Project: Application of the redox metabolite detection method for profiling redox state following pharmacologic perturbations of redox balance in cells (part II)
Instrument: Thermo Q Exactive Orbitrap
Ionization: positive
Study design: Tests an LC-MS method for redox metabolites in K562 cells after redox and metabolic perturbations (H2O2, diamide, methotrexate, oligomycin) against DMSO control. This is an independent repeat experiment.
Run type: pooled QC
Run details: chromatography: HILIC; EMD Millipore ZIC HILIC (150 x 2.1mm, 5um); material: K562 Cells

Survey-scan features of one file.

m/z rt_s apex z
187.071 628 2.2e5 -
293.084 628 1.6e5 -
255.008 628 1.6e5 -
174.998 628 1.5e5 -
730.236 628 1.3e5 -
261.119 628 1.1e5 -
274.989 628 1.1e5 -
263.012 628 1.0e5 -
147.162 628 1.0e5 -
203.223 628 1.0e5 -
283.121 628 9.6e4 -
318.201 628 9.3e4 -
157.074 628 9.2e4 -
156.987 628 8.5e4 -
464.043 628 8.0e4 -
215.223 628 7.6e4 -
289.161 628 5.5e4 -
154.086 628 5.2e4 -
300.201 628 4.9e4 -
276.155 631 2.7e5 -
142.026 631 2.5e5 -
195.122 631 2.4e5 -
268.102 631 2.3e5 -
186.062 631 1.9e5 -
241.048 631 1.8e5 -
233.026 631 1.6e5 -
513.976 631 1.5e5 -
265.096 631 1.2e5 -
141.041 631 1.0e5 -
195.101 631 8.8e4 -
164.008 631 8.6e4 -
291.639 631 8.3e4 -
203.183 631 7.9e4 -
476.198 631 6.4e4 -
358.233 631 6.2e4 -
576.409 631 5.9e4 -
232.042 631 5.6e4 -
226.159 631 5.2e4 -
171.100 631 5.1e4 -
262.103 633 4.1e5 1
